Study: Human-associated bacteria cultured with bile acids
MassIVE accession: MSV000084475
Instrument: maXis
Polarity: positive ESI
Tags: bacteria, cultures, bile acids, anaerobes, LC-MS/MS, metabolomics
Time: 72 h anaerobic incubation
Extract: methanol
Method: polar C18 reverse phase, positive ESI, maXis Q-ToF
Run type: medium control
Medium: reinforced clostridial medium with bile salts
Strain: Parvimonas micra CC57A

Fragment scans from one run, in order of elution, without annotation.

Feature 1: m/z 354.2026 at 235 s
233.1805=100
234.1826=19
217.1554=17
157.0056=5
314.2066=5
307.9815=4
237.1374=4
252.8892=4
130.0560=4
269.0514=4
98.9686=4
181.9736=4
222.8881=4
282.8914=3
270.8714=3
241.9932=3
288.1422=3
340.9172=3
160.8898=3
206.9484=3
218.1554=3
320.1480=3
273.0601=3
311.8717=2
352.1357=2
313.0959=2

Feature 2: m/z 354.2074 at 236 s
233.1799=100
234.1824=24
217.1441=13
151.0932=8
352.2332=7
218.1532=6
279.8434=6
125.9958=6
159.1017=5
232.1286=5
276.8827=5
246.7803=5
309.0158=5
98.9678=5
197.0673=5
207.1328=5
223.0475=5
234.9050=5
316.0718=5
184.8921=5
234.1430=5
196.8852=5
243.2161=4
186.9038=4
152.8748=4
235.1817=4
314.3642=4
112.0677=3

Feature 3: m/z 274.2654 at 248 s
274.2660=100
256.2552=20
88.0560=20
106.0685=14
102.0737=8
230.2374=3
257.2586=3
212.2285=2
89.0573=2
85.0809=2
258.2638=1
86.0854=1
86.0398=1
186.9130=1
104.0506=1
153.0253=1
176.8969=1
232.2438=1
140.8986=1
107.0750=1
134.9736=1

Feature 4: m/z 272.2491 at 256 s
254.2393=100
256.2515=49
88.0562=38
100.0588=34
106.0672=31
272.2462=25
174.8856=16
212.2243=15
255.2375=15
86.0434=15
270.3184=12
123.0655=12
207.9373=10
182.8938=10
158.9176=9
224.9013=9
102.0691=9
213.0860=9
249.1102=9
168.0681=9
214.9016=9
254.7237=9
84.0635=8
216.0990=8
230.2309=8
238.8571=8
176.9256=8
84.9429=7

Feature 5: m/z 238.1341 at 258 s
178.1107=100
136.0965=23
148.0627=22
201.0007=12
184.9671=9
212.9055=9
163.9704=8
166.0743=8
128.9721=7
191.1148=7
84.9386=7
119.0667=7
134.8721=6
180.2338=5
186.1994=4

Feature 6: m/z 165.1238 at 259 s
84.9387=100
120.0646=43
140.9104=12
83.0421=10
139.0200=9
124.0700=9
141.9664=8
125.0362=5

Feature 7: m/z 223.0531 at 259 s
207.0195=100
209.0014=47
208.0177=32
176.0377=23
145.0583=17
179.0935=17
91.0418=16
195.0076=16
141.9420=13
190.9934=13
119.0004=13
158.9568=11
176.9666=11
186.9079=11
216.9857=9
161.0938=9

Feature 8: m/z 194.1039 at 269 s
135.0280=100
107.0321=66
194.1037=14
84.9406=10
79.0352=9
151.0280=8
105.0504=6
98.9660=6
98.0266=6
136.0295=6
172.0843=6
148.0706=5
184.9180=5
87.9922=5
92.9310=5
120.0643=5
101.9315=4
90.8822=4
171.0154=3

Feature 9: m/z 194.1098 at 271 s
135.0283=100
107.0316=65
170.9497=10
82.9119=10
98.9836=7
105.0452=6
155.9597=6
79.0330=6
97.9722=5
180.9860=5
136.0285=5
85.9427=5
116.0564=5
121.0835=4
142.9413=4
99.9997=4
178.9178=4
84.9390=4
92.8839=4
152.9188=3

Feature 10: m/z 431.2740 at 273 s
431.2715=100
191.9280=14
180.0080=12
411.2518=11
320.8685=10
366.9172=10
347.0477=9
175.1115=9
314.8643=9
307.1086=8
338.8344=8
382.0975=8
110.0530=7
390.9884=7
310.1772=6
326.9336=6
429.2034=6
429.2659=6
373.1896=5

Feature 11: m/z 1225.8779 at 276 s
373.2687=100
355.2575=41
817.5860=40
374.2720=26
818.5899=20
356.2609=12
799.5760=11
391.2796=9
800.5786=6
819.5929=6
375.2750=4
781.5643=3
392.2823=2

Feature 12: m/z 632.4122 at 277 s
355.2575=100
356.2584=28
465.2483=22
373.2664=22
431.2732=21
447.2386=16
374.2727=7
466.2552=6
357.2633=5
337.2465=4
432.2763=4
483.2586=4
448.2450=4
437.2680=3
245.1429=3
419.2582=3
428.7643=2
428.2618=2

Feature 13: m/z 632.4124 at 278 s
355.2568=100
465.2503=31
431.2719=21
356.2596=21
447.2397=20
373.2696=17
466.2537=8
483.2591=6
245.1427=5
374.2701=5
337.2456=4
432.2733=4
428.2654=4
448.2431=4
357.2610=3
449.2777=3
484.2663=3

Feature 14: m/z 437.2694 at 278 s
355.2570=100
427.1892=42
356.2553=27
409.1790=27
107.0667=15
407.1708=12
434.2748=12
410.1763=12
434.2135=11
357.2723=10
371.1164=9
228.1392=9
228.1780=9
411.1598=9
429.1932=9
329.1952=8
275.1547=8
241.1267=8
434.3271=7
428.1903=7
134.0860=7
231.1317=7
81.0513=7
247.1613=7
317.0877=7
405.1555=7
243.1020=7
320.2318=7

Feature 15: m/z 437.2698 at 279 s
355.2569=100
409.1773=30
434.2822=28
356.2593=19
427.1869=15
435.2774=14
410.1841=13
120.0717=10
407.1638=10
228.1459=10
227.1721=9
275.0894=9
253.1894=8
265.1245=8
245.1417=8
175.1339=8
153.0867=7
357.2657=7
247.1628=7
170.0646=7
421.8272=7
172.1086=7
412.1793=7
422.1340=6
97.0841=6
391.1091=6
408.1664=6
426.1976=6

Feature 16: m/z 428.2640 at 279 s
355.2570=100
356.2605=25
245.1450=5
373.2714=4
337.2476=4
211.1369=3
213.1537=3
411.2139=3
357.2649=3
159.1034=2
147.1029=2
145.0879=2

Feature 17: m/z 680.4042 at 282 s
355.2565=100
356.2612=32
373.2654=27
465.2481=19
374.2706=15
410.7570=14
632.4097=12
428.2654=10
428.7656=9
447.2292=9
623.4150=9
651.8895=8
437.2580=8
420.2650=8
623.9034=7
624.4085=7
437.7670=7
448.2296=6
522.7680=6
410.2608=5
633.4170=5
632.9171=5
245.1451=5
357.2654=5
466.2658=4
347.1543=4
467.2521=4
651.3718=4

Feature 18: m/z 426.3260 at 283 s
355.2573=100
356.2625=32
411.2188=14
337.2451=10
213.1520=9
393.2048=9
373.2704=9
119.0687=7
159.1024=7
145.0844=6
121.0853=5
173.1168=5
245.1442=4
161.1174=4
412.2155=4
107.0671=4
147.1023=4
357.2629=4
259.1590=3
199.1393=3
247.1602=3
227.1671=3
81.0509=3
163.1343=3
299.1937=3
109.0822=3
229.1521=3
131.0678=3

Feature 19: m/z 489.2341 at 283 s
431.2718=100
447.2382=80
465.2534=72
453.2533=32
80.9274=29
434.2313=21
199.1396=20
433.2369=20
449.2918=19
432.2703=18
466.2483=18
483.2687=17
429.2407=16
397.2148=12
394.2290=12
411.2084=11
489.2336=10
179.0231=9
202.0976=9
132.0704=8
333.1473=8
465.3571=8
253.1859=7
173.0924=7
321.1399=7
430.2281=7
355.2559=7
285.1019=7

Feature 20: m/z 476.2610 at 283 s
465.2503=100
355.2547=84
447.2388=75
356.2612=32
432.2780=27
448.2448=23
466.2511=20
431.2671=14
167.0916=14
105.0507=11
468.2956=11
199.1412=11
357.2578=11
429.2189=11
215.1644=10
141.0777=10
437.2507=10
227.1351=9
450.2531=9
157.0914=9
132.0785=9
189.1531=8
466.2149=8
213.1553=8
397.1347=8
456.7430=8
101.0421=8
339.1650=8

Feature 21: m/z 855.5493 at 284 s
465.2492=100
447.2372=50
453.2510=45
355.2586=27
467.2515=18
431.2605=18
483.2621=18
466.2499=16
575.3170=14
694.6880=13
489.6968=13
739.3099=12
380.1672=12
448.2460=12
726.5989=12
823.5421=11
384.2202=11
618.1851=11
557.2219=11
689.3313=10
749.8603=10
178.0922=10
248.0964=10
675.3689=10
758.4038=10
817.3534=10
627.8420=10
848.4376=10

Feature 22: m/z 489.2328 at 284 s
465.2490=100
453.2581=66
431.2730=44
447.2416=39
432.2741=32
429.2236=26
433.2424=21
466.2477=18
430.2308=14
337.2425=13
325.1294=12
80.9277=12
392.2028=12
471.2739=11
483.2350=11
355.2441=11
411.2126=11
82.9235=11
448.2369=11
447.1920=10
469.2242=10
465.7626=9
91.0335=9
135.1049=9
447.2919=9
483.2674=8
159.1108=8
451.2272=8

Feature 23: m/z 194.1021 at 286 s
107.0313=100
135.0298=61
106.0470=14
79.0327=13
129.9933=12
89.0214=11
97.9733=10
105.0541=10
136.0340=9
162.1079=9
152.9508=8

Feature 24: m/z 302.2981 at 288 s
302.2962=100
106.0710=27
284.2852=26
102.0729=19
93.0508=12
268.0932=9
164.9069=9
218.8665=8
136.9163=8
241.0664=7
140.9694=7
256.9245=7
210.9443=7
143.1010=6
158.0500=6
219.0788=6
279.0304=6
80.9926=6
88.0598=6
295.0961=6
133.9442=6
232.0770=6
205.0500=5
282.9707=5
299.2120=4
93.1106=4
254.9301=4

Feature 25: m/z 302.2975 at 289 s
302.2960=100
88.0562=18
106.0685=12
284.2865=10
216.9120=6
285.2891=6
130.9843=5
98.0435=5
233.1217=4
180.9138=4
206.9177=4
110.0797=4
262.1024=4
128.9345=4
242.9274=4
201.1100=4
196.8954=3
102.0699=3
202.8688=3
300.3183=3
266.2726=3
260.0379=3
215.0633=3
267.2678=3
240.2604=2
222.8983=2
239.8631=2
245.0218=2

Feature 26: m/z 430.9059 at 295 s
158.9499=100
107.0643=92
260.0868=68
304.8938=63
308.8731=59
235.0710=56
314.8982=56
168.0610=55
136.0576=52
90.9600=48
292.1899=46
272.9608=45
80.9282=39

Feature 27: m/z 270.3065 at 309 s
270.3063=100
186.2081=31
102.1097=4
85.0830=3
184.1952=2
254.2391=2
160.9093=2
174.0094=1
84.9408=1
115.9955=1
250.9354=1
170.8591=1
114.1073=1
112.9073=1
180.9696=1
191.0511=1
97.9709=1
102.9543=1
150.8785=1
187.2131=1
159.0842=1
211.0655=1
239.9266=1
240.0732=1
133.0807=1
207.0471=1
208.9272=1
268.1334=1

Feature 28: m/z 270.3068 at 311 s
270.3069=100
186.2087=18
102.1105=5
187.2136=3
100.0575=2
184.1923=2
185.1954=1
158.1749=1
223.8603=1
114.9887=1
140.0470=1
95.0536=1
109.0842=1
85.0875=1
170.9171=1
122.9351=1
185.1048=1
114.1063=1
227.9719=1
168.8733=1
173.8842=1
152.9407=1

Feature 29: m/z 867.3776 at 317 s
453.1606=100
454.1625=20
455.1650=11
158.9516=11
456.1728=11
312.8983=4
813.4102=4
132.9713=4
437.1887=4
579.0104=4
500.8206=4
706.7717=4
452.8580=4
197.0825=3
421.8830=3
475.1774=3
122.9251=3
226.9406=3
563.1819=3
439.2007=3
644.7096=3
239.1093=3
725.7283=3
409.8411=3
452.2903=3
482.8918=3
519.3107=3
554.7759=3

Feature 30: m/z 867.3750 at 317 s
453.1660=100
454.1630=15
455.1618=10
422.8554=4
200.9285=3
535.9561=3
741.1915=3
741.0635=3
567.8047=3
686.8772=3
209.0949=3
658.2751=3
320.1682=3
606.8038=2
635.7897=2
706.6428=2
362.9244=2
460.8405=2
601.9895=2
737.7216=2
113.0552=2
189.0888=2
131.0998=2
158.9533=2
207.1122=2
365.2148=2
509.1333=2
611.0035=2

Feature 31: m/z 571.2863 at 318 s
437.1936=100
234.9307=17
438.1930=16
298.8854=15
158.9590=14
214.1057=12
299.8999=12
392.8518=11
232.9096=11
378.0355=11
260.8690=9
268.9542=9
226.9471=9
568.2326=9
453.1599=8
272.8600=8
373.8952=8
567.3110=8
288.9140=8
297.0281=8
439.7879=7
532.7939=7
408.8146=7
300.8894=6
311.8612=6
376.8557=6
221.0337=5

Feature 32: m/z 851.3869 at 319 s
437.1911=100
438.1939=16
200.9418=11
702.6803=6
374.9008=6
376.8981=6
183.1236=5
605.7974=5
372.1666=5
724.4138=5
289.7612=5
372.8967=5
533.2286=5
456.2707=5
750.4942=5
753.0800=5
136.0591=4
236.1501=4
382.8567=4
480.8780=4
512.1929=4
276.9409=4
440.8233=4
466.8232=4
514.9679=4
84.0226=4
173.0888=4
366.8432=4

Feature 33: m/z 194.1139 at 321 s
135.0284=100
107.0313=48
121.0097=11
122.0683=7
105.0513=5
153.0484=4
153.1137=4

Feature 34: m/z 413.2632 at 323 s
119.0695=100
107.0687=14
135.0642=13
105.0548=5
413.2607=5
282.1357=5
301.0205=4
376.2784=4
103.0384=4
91.0216=4
122.9391=3
118.0647=3
210.0444=3
266.8867=3
285.0943=3
298.8965=3
92.0369=3
115.0354=3
136.0551=3
214.9026=3
252.1002=3
133.0532=2
346.9725=2
369.0504=2
287.0812=2

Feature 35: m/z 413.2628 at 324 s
119.0694=100
413.2628=32
107.0686=19
135.0657=14
91.0362=12
237.9316=5
176.9311=5
316.8474=5
136.0645=5
194.9200=5
226.8970=5
339.2242=5
228.1608=5
143.0701=4
362.0827=4
288.1443=4
196.9333=4
83.0290=4
117.0555=4
164.8936=4
276.9293=4
209.0629=3
186.9109=3
190.9096=3
104.0453=3
158.9623=3
337.9683=3
411.2439=3

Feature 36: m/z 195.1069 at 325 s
135.0291=100
107.0318=71
136.0346=20
114.9937=12
96.0327=11
125.0145=10
155.0600=10
136.0678=8
125.0557=8
169.1213=7
176.8859=7
160.0328=6

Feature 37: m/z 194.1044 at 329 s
135.0282=100
107.0317=49
136.0356=22
85.9260=12
77.0169=8
103.9907=7
105.0261=6
109.0806=6
149.0131=6
150.0888=5
166.9825=4
105.0513=4

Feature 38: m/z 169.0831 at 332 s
84.9399=100
88.9654=14
152.0485=14
121.0712=14
103.0349=11
114.9903=11
85.9445=9
97.9756=8
109.0562=5

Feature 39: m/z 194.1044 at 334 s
135.0292=100
107.0322=65
136.0296=18
79.0312=17
194.1012=11
192.0663=11
105.0538=10
158.0851=10
91.0367=9
78.0216=9
77.0106=8
124.0947=8
188.0009=7
121.0129=7

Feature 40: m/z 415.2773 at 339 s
415.2783=100
358.2776=4
181.1080=4
163.1346=4
161.1165=4
247.1659=3
357.2755=3
119.0724=2
117.0629=2
95.0663=2
109.0835=2
396.2307=2
213.1608=2
275.1975=2
195.1280=2
149.1168=1
110.0845=1
135.0645=1
209.1402=1
221.1355=1
243.2035=1
311.2303=1
83.0666=1
257.2189=1
93.0508=1
105.0529=1
175.0965=1
339.2602=1

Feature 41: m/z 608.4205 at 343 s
357.2729=100
358.2744=27
449.2548=26
467.2674=15
431.2454=8
608.4230=6
450.2558=6
339.2630=6
359.2769=5
432.2482=5
412.2706=5
215.1674=4
403.2647=4
221.1438=4
394.2578=4
412.7697=3
468.2690=3
243.1998=3
81.0490=3
135.0989=2
261.1743=2
149.1185=2
161.1207=2

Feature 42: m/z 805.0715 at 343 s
415.2777=100
416.2808=23
433.2886=16
434.2920=4
357.2737=4
608.4197=3
417.2838=3
608.9210=2

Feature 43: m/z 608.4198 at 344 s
357.2737=100
449.2535=32
358.2770=26
467.2643=16
431.2442=12
412.2687=8
403.2600=6
450.2531=5
432.2493=5
247.1628=5
359.2780=5
215.1669=5
608.4256=4
412.7659=4
339.2672=4
394.2591=3
161.1179=3
135.1014=3
403.7746=3
468.2704=3
599.4058=3
261.1736=3
413.2263=3
375.2858=2
211.1349=2

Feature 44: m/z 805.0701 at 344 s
415.2772=100
416.2806=22
433.2876=17
357.2729=4
434.2927=4
608.4187=3
417.2846=2
608.9209=2

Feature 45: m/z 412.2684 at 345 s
357.2728=100
358.2718=22
339.2584=11
161.1189=10
395.2242=10
163.1340=10
215.1722=8
81.0514=8
105.0527=7
359.2743=7
149.1172=7
247.1589=6
321.2573=6
209.1415=6
207.1240=6
243.1630=6
175.1398=6
185.1184=5
221.1409=5
147.1058=5
95.0652=5
203.1292=5
265.1904=5
276.1994=4
357.2003=4
134.0593=3
189.1542=3
135.0589=3

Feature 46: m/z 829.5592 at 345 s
437.2607=100
437.1898=23
438.2637=20
438.1939=9
829.5610=8
415.2710=5
757.5176=3
455.2719=3
627.8952=2
826.5443=2

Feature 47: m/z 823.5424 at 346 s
823.5455=100
437.2590=81
449.2537=49
431.2425=37
415.2850=23
467.2708=21
627.3949=16
627.8926=14
437.1905=13
413.2308=11
450.2437=11
618.8892=10
450.2664=9
432.2420=9
757.5399=8
357.2718=7
416.2724=7
628.8967=7
486.2549=6
689.4227=6
433.2628=6
434.2923=6
628.4078=6
438.2710=6
618.3865=5
591.9053=5
609.8870=4
583.8898=4

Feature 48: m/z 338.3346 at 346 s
321.2496=100
95.0671=66
149.1154=51
81.0500=49
173.1202=40
83.0666=39
295.2333=37
97.0839=35
97.0469=33
109.0821=33
107.0668=28
93.0504=27
322.2596=22
338.3301=22
139.0951=22
133.0799=21
111.0999=21
303.3024=20
121.0830=19
91.0358=18
199.1387=18
213.1485=18
111.0639=18
183.1070=17
255.1962=15
159.0999=15
227.1711=15
123.0981=15

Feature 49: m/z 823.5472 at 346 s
823.5430=100
437.2597=77
449.2544=62
431.2466=57
467.2660=37
437.1856=26
627.8920=20
415.2793=16
628.3947=14
627.3855=13
450.2622=13
433.2959=11
468.2701=11
432.2680=11
416.2761=10
438.2610=10
439.2644=9
433.2564=7
455.2730=7
609.4066=7
600.4108=6
521.8112=6
619.3948=6
450.7369=5
543.2078=5
601.8458=5
431.3007=5
499.3139=5

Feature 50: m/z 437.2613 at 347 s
437.2603=100
357.2713=21
431.2423=20
358.2811=20
215.1691=18
435.2309=13
81.0513=12
415.2380=11
397.2826=9
262.1732=9
135.0977=9
121.0884=9
149.1202=8
84.0592=8
110.0896=8
159.1071=8
91.0376=8
137.1175=8
275.1814=7
417.2447=7
163.1378=7
255.2069=7
261.1797=7
411.1820=7
413.2002=7
121.0121=7
218.0481=7
263.2024=7

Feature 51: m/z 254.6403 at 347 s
225.1214=100
207.1100=35
234.1258=30
184.0804=27
107.0687=26
143.0396=25
216.1144=24
109.0832=23
81.0509=23
144.0499=23
178.0809=19
93.0515=18
91.0368=17
197.0858=17
95.0675=16
174.0736=16
161.1196=15
198.1005=14
161.0608=13
247.0877=12
171.0738=11
177.0720=11
189.0295=10
131.0708=10
175.0780=10
119.0688=10
130.0375=10
181.0447=10
